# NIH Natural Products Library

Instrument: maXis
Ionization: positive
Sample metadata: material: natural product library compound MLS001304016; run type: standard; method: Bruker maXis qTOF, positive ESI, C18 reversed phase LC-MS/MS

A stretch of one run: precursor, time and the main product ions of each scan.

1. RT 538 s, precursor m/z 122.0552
**major [>50%]** 107.0732, 106.0670
**moderate [15-50%]** 120.0764, 108.0757, 101.9906

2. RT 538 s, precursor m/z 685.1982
**major [>50%]** 680.9772, 650.4252, 620.4207, 612.6964, 375.2477, 360.0185, 341.0237, 341.0123, 328.9741, 295.1020, 285.0215, 283.3003, 281.0637, 265.9569, 256.9464, 244.9226, 243.9487, 234.1209, 225.0353, 211.1145, 200.9423, 184.8903, 130.1570, 122.1001, 107.9690
**moderate [15-50%]** 651.4204, 359.0109, 97.1040

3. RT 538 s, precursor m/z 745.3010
**major [>50%]** 742.6025, 713.5323, 703.4141, 686.7857, 685.4094, 684.4979, 635.4312, 633.4319, 521.3591, 512.4224, 455.1743, 409.1854, 363.9339, 362.9511, 336.9163, 315.0780, 281.1404, 265.9529, 231.0915, 226.9504, 210.0545, 165.1478, 161.1036, 160.1149, 158.9639, 157.0846, 134.9981, 122.0979

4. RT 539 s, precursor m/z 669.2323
**major [>50%]** 311.2892, 284.2705, 283.2638, 226.9495
**moderate [15-50%]** 667.5412, 667.4446, 666.8619, 662.1111, 655.3173, 646.2494, 635.9089, 609.9161, 400.1767, 392.3126, 369.1465, 320.8628, 312.2939, 293.0780, 289.0002, 287.1422, 274.1794, 243.9362, 233.9565, 216.9290, 158.9661, 153.0350, 132.9832, 123.0100

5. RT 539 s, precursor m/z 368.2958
**major [>50%]** 366.1775, 366.1089, 324.3189, 294.1386, 284.2861, 283.2936, 282.2795, 261.2650, 252.1738, 231.0915, 144.1301, 125.1071, 114.1261, 109.0969
**moderate [15-50%]** 328.3679, 289.2980
**minor [<15%]** 319.9383, 226.2521

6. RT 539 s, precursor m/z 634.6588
**major [>50%]** 226.9509
**moderate [15-50%]** 158.9651
**minor [<15%]** 632.9812, 632.4506, 631.1348, 598.4185, 598.3663, 560.2123, 530.3575, 518.3232, 470.2997, 418.2461, 410.1438, 362.9132, 357.1693, 343.1295, 325.2772, 311.2881, 297.2599, 283.2614, 265.1947, 253.8833, 249.0985, 240.9581, 218.9239, 207.1226, 175.9487, 158.9083

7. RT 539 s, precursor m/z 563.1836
**major [>50%]** 226.9462, 158.9638
**moderate [15-50%]** 561.4802, 561.3867, 561.3067, 561.2761, 560.9945, 560.5468, 560.3925, 560.3660, 492.9984, 480.0612, 392.2101, 372.2389, 369.2344, 359.1580, 357.1374, 316.1953, 302.2044, 282.3002, 281.2862, 281.0703, 256.0762, 226.9725, 217.0990, 149.1429, 107.9669, 101.1101

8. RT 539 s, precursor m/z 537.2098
**major [>50%]** 535.4459, 535.4025, 520.2151, 484.2617, 482.7825, 469.3167, 459.2006, 400.1016, 369.2005, 307.1692, 287.1392, 282.3066, 265.9475, 226.9534, 225.0415, 201.1119, 197.9715, 181.1774, 177.0700, 173.1014, 165.0943, 156.0687, 136.1138, 129.9882
**moderate [15-50%]** 533.9916, 387.2404, 286.0240, 136.0743

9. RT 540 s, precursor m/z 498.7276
**major [>50%]** 226.9505, 158.9632
**moderate [15-50%]** 497.2061, 496.8271, 496.7314, 481.2618, 456.3135, 451.1288, 442.7975, 359.3056, 352.1173, 352.0912, 295.0852, 265.9635, 245.0288, 236.0559, 221.1384, 197.9659, 184.8932, 172.1234, 136.0325
**minor [<15%]** 496.8689, 496.7668, 372.2278, 318.3192, 284.9882, 252.8794, 170.8047

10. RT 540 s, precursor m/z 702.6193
**major [>50%]** 669.4625, 226.9512, 158.9646
**moderate [15-50%]** 700.9731, 700.5277, 699.4416, 677.3680, 670.4822, 669.9661, 635.3928, 631.4207, 551.4152, 534.8520, 524.3907, 474.3166, 432.3603, 322.7698, 319.3498, 312.2971, 275.2122, 264.1395, 252.8730, 227.9620, 211.0309, 207.1171, 201.9652, 177.0992, 130.1572

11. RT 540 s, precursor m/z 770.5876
**major [>50%]** 226.9507
**moderate [15-50%]** 158.9641
**minor [<15%]** 767.4923, 534.2170, 498.8984, 467.2924, 466.1831, 464.8991, 457.8539, 363.0881, 359.2943, 337.2200, 328.1736, 294.9423, 276.9186, 265.9555, 251.9213, 249.0831, 245.1815, 232.8925, 227.1044, 215.9951, 211.1263, 186.1232, 184.8878, 178.9953, 159.9741, 108.0870

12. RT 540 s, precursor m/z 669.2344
**major [>50%]** 312.3026, 311.2904, 283.2618, 226.9489
**moderate [15-50%]** 667.5352, 667.1711, 667.1198, 666.4284, 604.8304, 520.8327, 439.1530, 437.1991, 359.9170, 329.2273, 316.1250, 310.3166, 292.8671, 284.2513, 252.8825, 227.9590, 191.1646, 163.1260, 158.9577, 149.1285, 122.1002, 121.9969, 121.0118, 107.9691

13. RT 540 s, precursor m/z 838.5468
**major [>50%]** 226.9512
**moderate [15-50%]** 430.9106, 380.2654, 362.9260, 304.9686, 273.0604, 227.9551, 184.0282, 158.9691
**minor [<15%]** 835.5679, 730.5611, 634.5603, 619.2867, 586.4167, 551.1254, 483.3467, 434.8137, 336.1536, 316.3586, 294.9389, 249.9634, 244.1386, 225.0594, 214.9959, 173.0817, 155.8127, 152.9368, 145.9640

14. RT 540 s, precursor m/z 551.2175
**major [>50%]** 549.3234, 482.2675, 298.3459, 112.0753
**moderate [15-50%]** 519.3303, 512.2834, 422.4278, 372.1587, 369.2081, 351.1544, 338.0501, 326.1684, 311.2914, 301.1470, 299.3468, 297.3186, 287.2202, 263.3024, 258.1797, 208.1180, 205.1255, 200.8579, 199.0961, 196.2224, 189.0735, 158.9662, 155.0708, 129.9892

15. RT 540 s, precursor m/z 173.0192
**major [>50%]** 159.0907, 145.0769
**moderate [15-50%]** 170.1057, 160.1010, 158.0992, 156.0834, 146.1011, 146.0818, 144.0777, 139.0107, 138.1812, 131.0921, 131.0761, 130.0641, 117.0599, 116.0594, 115.0595, 113.1546
**minor [<15%]** 157.0798, 126.9932

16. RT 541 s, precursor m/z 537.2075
**major [>50%]** 535.2996, 534.3376, 489.3257, 471.2253, 462.3116, 423.2758, 247.1962, 200.7906, 200.1031, 163.0679, 158.9615, 133.1030, 129.9889
**moderate [15-50%]** 535.4559, 535.3631, 535.3452, 534.3698, 518.4427, 407.1638, 391.2502, 349.1923, 338.9333, 302.2123, 226.9628, 204.0896, 186.0781, 171.0132, 109.0744

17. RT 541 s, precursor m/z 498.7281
**major [>50%]** 226.9500, 158.9633
**moderate [15-50%]** 496.3356, 495.1810, 465.2605, 451.3537, 442.4048, 355.2246, 320.8673, 315.1991, 299.1167, 298.9136, 276.1711, 275.0081, 244.1204, 227.9594, 160.9778, 160.0373, 159.9744, 122.0961
**minor [<15%]** 345.1418, 303.7955

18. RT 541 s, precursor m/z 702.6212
**major [>50%]** 226.9521
**moderate [15-50%]** 669.4581, 362.9291, 158.9672
**minor [<15%]** 700.4982, 699.4630, 699.4096, 690.4543, 670.9713, 670.4769, 669.9774, 669.9359, 632.4225, 601.3618, 460.3409, 381.1903, 311.9180, 268.2705, 242.9216, 228.9539, 227.9603, 212.0155, 191.1181, 175.9519, 169.0486, 122.0984, 118.9758, 100.0445

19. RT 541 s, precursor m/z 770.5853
**major [>50%]** 226.9500, 158.9634
**moderate [15-50%]** 767.9980, 751.9769, 707.4443, 603.4129, 490.8943, 435.1798, 430.9160, 418.4252, 417.0300, 364.8468, 362.9268, 295.9583, 129.9894, 109.0850, 108.0819
**minor [<15%]** 768.0366, 599.9418, 497.1005, 467.1643, 422.8705, 380.9417, 363.9274, 259.0892, 227.9559, 194.9980, 155.0636

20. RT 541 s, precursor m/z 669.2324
**major [>50%]** 311.2982, 283.2664
**moderate [15-50%]** 667.4192, 667.2752, 666.3604, 665.4541, 649.4327, 648.0438, 647.4410, 634.3109, 596.9426, 589.9753, 574.2064, 442.2206, 439.9926, 433.1684, 408.8804, 369.2433, 369.1476, 294.9285, 228.9612, 227.1398, 226.9521, 176.0231, 159.9618, 158.9741, 137.0048, 129.9910

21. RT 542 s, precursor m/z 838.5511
**major [>50%]** 362.9275, 226.9519, 158.9640
**moderate [15-50%]** 835.5867, 835.2948, 834.5622, 816.6594, 773.6785, 769.5487, 660.0867, 646.5449, 576.0011, 565.3558, 498.9055, 446.1804, 430.9163, 348.8751, 295.9377, 281.0479, 265.9610, 235.1002, 233.1299, 228.9581, 216.9179, 200.9729, 176.1261, 118.1263, 107.9672

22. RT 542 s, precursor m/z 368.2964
**major [>50%]** 324.3279, 287.1566, 224.9464, 194.1040, 176.0680, 167.0130, 159.1146, 135.0064, 111.1189, 109.1035, 100.0744, 99.0774
**moderate [15-50%]** 346.0049, 338.1349, 313.1776, 294.0337, 249.7782, 125.0941
**minor [<15%]** 325.2459, 248.2174

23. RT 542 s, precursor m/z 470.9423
**major [>50%]** 172.1160, 116.0530
**moderate [15-50%]** 469.3921, 469.3266, 469.2983, 468.3549, 417.2376, 379.4091, 367.9902, 352.0771, 325.2354, 297.0654, 288.0344, 286.0416, 270.0503, 270.0208, 268.0227, 257.1421, 252.0388, 199.9765, 199.1218, 197.9804, 185.8828, 180.0518, 162.8749, 129.9872, 126.1225, 119.0888

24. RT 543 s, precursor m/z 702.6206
**major [>50%]** 226.9516, 158.9644
**moderate [15-50%]** 670.4792, 465.3467
**minor [<15%]** 671.4827, 669.9683, 669.4734, 661.4532, 638.9866, 461.3325, 444.3077, 432.2538, 400.1703, 367.0630, 350.1640, 316.1753, 307.2119, 304.1532, 294.9469, 293.2836, 288.1324, 243.9434, 227.9625, 192.9137, 189.8575, 186.8800, 160.0777, 159.9695

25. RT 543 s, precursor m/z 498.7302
**major [>50%]** 158.9629
**moderate [15-50%]** 496.8036, 496.2005, 494.9771, 465.2609, 371.1697, 255.2307, 240.9590, 239.0504, 226.9493, 188.1146, 184.8964, 175.9520, 164.9184, 159.0269, 147.0267, 142.9646, 108.0852
**minor [<15%]** 494.0172, 253.2093, 253.0636, 252.9940, 252.9370, 228.9824, 182.8992, 176.0233

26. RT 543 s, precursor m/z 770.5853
**major [>50%]** 226.9523
**moderate [15-50%]** 654.0518, 565.1143, 362.9290, 227.9584, 188.9453, 158.9646, 149.9345
**minor [<15%]** 766.7360, 748.8860, 736.5032, 734.3766, 733.2336, 539.4153, 537.3834, 359.2726, 293.2870, 248.1423, 241.1630, 198.9927, 197.9748, 193.0741, 175.9573, 173.1542, 173.0887, 161.0285, 158.1872, 107.0161

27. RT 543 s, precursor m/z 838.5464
**major [>50%]** 362.9260, 226.9519, 158.9655
**moderate [15-50%]** 834.5789, 465.2094, 437.1836, 430.9189, 363.9344, 317.0536, 294.9436, 279.0748, 243.9469, 175.1266, 173.0832, 167.0672
**minor [<15%]** 598.3589, 593.4034, 592.8217, 498.9089, 485.3015, 428.9374, 295.0279, 293.2154, 265.9599, 242.9279, 227.8754, 217.8747, 176.1260

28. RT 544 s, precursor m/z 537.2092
**major [>50%]** 534.5998, 527.5411, 519.2496, 514.4082, 479.2955, 473.9900, 421.8356, 369.2032, 300.0743, 248.8920, 204.0327, 197.9760, 196.1419, 186.0781, 158.9661, 130.1574, 129.9853, 123.1186
**moderate [15-50%]** 534.3559, 444.4793, 424.3451, 413.9021, 276.1313, 226.9448, 196.0137, 166.1217, 142.0047, 132.9859

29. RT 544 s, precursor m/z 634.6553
**major [>50%]** 226.9520, 158.9653
**moderate [15-50%]** 242.9308, 157.1674
**minor [<15%]** 632.5876, 632.4490, 631.4717, 631.4218, 598.8805, 598.4155, 598.3679, 593.3738, 584.9150, 565.3840, 565.1398, 498.4015, 430.9427, 429.2834, 362.9409, 362.9143, 347.2498, 301.1686, 295.2225, 283.3045, 233.1754, 227.9542, 224.9464, 139.1001

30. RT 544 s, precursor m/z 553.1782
**major [>50%]** 551.6284, 550.6307
**moderate [15-50%]** 551.3872, 531.9565, 523.8403, 499.3394, 489.1935, 483.3520, 370.1961, 365.1357, 329.2386, 324.1448, 313.1775, 311.2224, 299.3457, 298.3400, 296.3315, 268.0032, 266.9649, 265.9740, 255.2209, 216.9179, 129.9826
**minor [<15%]** 551.2946, 369.2147, 226.9418, 204.8779, 183.1844

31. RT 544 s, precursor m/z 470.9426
**major [>50%]** 173.1216, 172.1145
**moderate [15-50%]** 469.3897, 469.3175, 468.5504, 448.8539, 397.1300, 359.1666, 315.1920, 311.2926, 287.0339, 286.0144, 268.0261, 252.0544, 243.1263, 230.9258, 219.0601, 209.9571, 197.9186, 184.8936, 182.8882, 158.9635, 129.9871, 128.1421, 116.0536, 111.9744
**minor [<15%]** 407.9070

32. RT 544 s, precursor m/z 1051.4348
**major [>50%]** 537.3934
**moderate [15-50%]** 538.3981
**minor [<15%]** 711.1228, 540.3928, 539.3960, 538.2090, 537.6228, 536.4283, 536.2070, 523.9815, 522.7612, 488.9250, 481.6819, 460.9004, 441.4048, 437.8826, 400.4288, 392.2980, 384.0712, 376.3330, 352.8129, 338.1569, 299.1028, 288.7202, 278.3417, 271.0597, 198.9981, 158.9576

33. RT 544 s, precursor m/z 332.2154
**major [>50%]** 240.2715
**moderate [15-50%]** 330.3302, 316.2529, 301.1579, 261.1371, 119.0876
**minor [<15%]** 292.1936

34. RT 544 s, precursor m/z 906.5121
**major [>50%]** 226.9508
**minor [<15%]** 767.0991, 587.8597, 565.1096, 539.3905, 537.4008, 498.8899, 479.3129, 431.9100, 430.9129, 370.2076, 363.1532, 362.9273, 352.9101, 321.8627, 295.9205, 294.9343, 259.1660, 239.9650, 227.9506, 220.2281, 218.9246, 215.9692, 201.9514, 159.9668, 158.9664, 141.9264, 106.9480

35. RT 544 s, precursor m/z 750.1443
**major [>50%]** 711.3809, 710.3826, 709.3817
**moderate [15-50%]** 713.3633, 712.3647, 693.3466, 654.3217, 577.3488, 538.5646, 251.0821, 242.9215
**minor [<15%]** 748.5205, 695.3503, 694.3542, 679.4479, 580.3350, 555.5740, 521.2335, 489.1627, 477.3498, 453.8942, 394.6549, 387.1235, 342.8541, 329.2386, 307.1488, 217.9744, 158.9680

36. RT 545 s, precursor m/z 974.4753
**major [>50%]** 226.9502
**moderate [15-50%]** 801.5210, 730.2073, 537.3913, 498.8939, 430.9106, 363.9388, 362.9201, 329.2567, 296.9931, 294.9490, 242.9277, 227.9547, 226.8099, 158.9654, 135.8379
**minor [<15%]** 955.2957, 912.6122, 741.9409, 719.4158, 605.8940, 500.8750, 423.2020, 393.1302, 362.9825, 295.9787, 295.9411, 233.0782

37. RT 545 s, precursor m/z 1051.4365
**major [>50%]** 537.3935
**moderate [15-50%]** 538.3964
**minor [<15%]** 540.3970, 539.3950, 369.2126, 307.9649, 226.9516, 158.9646

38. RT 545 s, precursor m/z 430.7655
**major [>50%]** 311.2958, 158.9630
**moderate [15-50%]** 428.3386, 366.1435, 361.2321, 312.2955, 242.1492, 226.9503, 177.1521, 159.9664, 156.9874, 139.1162
**minor [<15%]** 371.1494, 313.2333, 310.2113, 281.7149, 223.0455, 223.0246, 161.9182, 125.1295

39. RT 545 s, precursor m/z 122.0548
**major [>50%]** 107.0737, 106.0655
**moderate [15-50%]** 108.0766
**minor [<15%]** 120.0155

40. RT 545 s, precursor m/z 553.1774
**major [>50%]** 550.6251
**moderate [15-50%]** 551.6332, 551.4102, 551.3661, 518.3418, 515.9475, 507.2772, 506.1169, 468.3081, 461.3738, 369.2080, 364.2722, 357.0793, 343.2109, 315.1772, 308.7967, 300.3495, 299.3639, 298.3626, 298.3335, 298.2698, 297.3424, 250.0703, 202.0782, 197.9809, 177.1150, 158.9561
**minor [<15%]** 544.9703

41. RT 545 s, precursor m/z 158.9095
**major [>50%]** 146.0849
**moderate [15-50%]** 145.0765, 144.0657, 143.0546, 141.0667, 136.0464
**minor [<15%]** 120.0845

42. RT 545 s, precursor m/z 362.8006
**major [>50%]** 226.9616, 158.9644
**moderate [15-50%]** 361.2283, 361.1791, 328.9996, 315.1878, 267.0326, 245.0755, 242.2112, 145.0972

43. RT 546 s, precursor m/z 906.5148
**major [>50%]** 362.9297, 226.9509
**moderate [15-50%]** 431.9272, 430.9136, 363.9532, 294.9339, 158.9646
**minor [<15%]** 651.8833, 567.2395, 542.1861, 514.8857, 468.9286, 439.1570, 432.9117, 401.9507, 363.9269, 313.1417, 285.1191, 269.0953, 267.0977, 250.9460, 246.1360, 245.0786, 216.9233, 216.7972, 138.1390, 129.9937, 98.8990

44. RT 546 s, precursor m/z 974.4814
**major [>50%]** 362.9304, 226.9466
**moderate [15-50%]** 537.3983, 498.8974, 430.9085, 294.9372, 158.9650
**minor [<15%]** 752.7886, 690.4318, 687.0576, 463.2520, 461.3824, 461.3525, 436.8411, 431.9282, 407.1668, 368.8945, 365.1083, 354.1031, 277.7603, 270.9791, 269.0855, 256.9498, 242.9251, 228.9546, 226.9143, 134.0227, 107.9670

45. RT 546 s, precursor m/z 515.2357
**major [>50%]** 513.4114, 481.3053, 478.7717, 380.3583, 187.1462, 178.0114, 174.9388, 172.9625, 161.0305, 158.9652, 145.0156, 143.0187, 135.0017, 120.9855, 107.9629, 100.0244
**moderate [15-50%]** 513.3917, 144.0179

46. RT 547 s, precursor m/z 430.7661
**major [>50%]** 158.9633
**moderate [15-50%]** 340.3188, 312.2991, 311.2990, 267.0813, 226.9527
**minor [<15%]** 428.3591, 380.4203, 313.2895, 311.0495, 295.0884, 215.0629, 177.7910

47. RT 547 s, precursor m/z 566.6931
**major [>50%]** 226.9506, 158.9646
**moderate [15-50%]** 563.3832
**minor [<15%]** 565.1524, 565.1059, 564.6210, 564.5784, 564.3763, 563.3165, 540.6252, 532.3577, 520.3101, 496.8374, 492.0136, 488.3563, 484.8571, 476.4141, 414.1684, 371.1570, 347.9614, 270.9233, 255.0709, 227.9564, 174.9417, 163.0014, 145.8172, 139.9060, 111.1123

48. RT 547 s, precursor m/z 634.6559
**major [>50%]** 226.9514
**moderate [15-50%]** 158.9621
**minor [<15%]** 632.7261, 631.4301, 614.0873, 598.9072, 594.3520, 585.6935, 569.3886, 565.1274, 545.3418, 537.3968, 490.3154, 440.1710, 437.9731, 431.9214, 362.9239, 330.2425, 311.2883, 228.9635, 227.9574, 215.1242, 172.1181, 160.9622, 158.9862, 155.0310, 151.0277, 125.1027

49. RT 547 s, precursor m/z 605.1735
**major [>50%]** 537.3933
**moderate [15-50%]** 539.4000, 538.3993
**minor [<15%]** 603.4824, 603.3964, 602.4844, 584.3361, 578.9169, 541.0187, 539.5429, 538.2169, 537.4877, 515.9338, 503.2417, 465.8218, 430.7020, 411.9598, 379.2489, 369.2155, 356.3011, 323.0843, 301.2158, 265.9580, 226.9573, 200.9593, 197.9742, 158.9639, 128.9586

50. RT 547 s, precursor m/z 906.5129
**major [>50%]** 226.9507
**moderate [15-50%]** 565.1351, 430.9121, 363.9244, 362.9198, 294.9391, 158.9649
**minor [<15%]** 836.0521, 770.8492, 699.8032, 597.0188, 539.3956, 499.9032, 498.8937, 431.9126, 393.2279, 385.2100, 362.8452, 311.2883, 287.0884, 270.9692, 265.9636, 228.9588, 227.9478, 218.9181, 183.1220, 162.9378, 131.9113

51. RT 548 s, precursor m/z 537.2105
**major [>50%]** 522.7606, 508.9241, 445.6758, 428.1372, 398.4792, 369.2045, 307.2810, 254.1122, 208.0377, 144.9415, 135.8307, 129.9891
**moderate [15-50%]** 534.8525, 517.8394, 498.3120, 487.7985, 467.3099, 445.0538, 419.3941, 381.3841, 373.7424, 370.2074, 331.1840, 301.7553, 296.8144, 236.2456, 166.8662, 148.8346
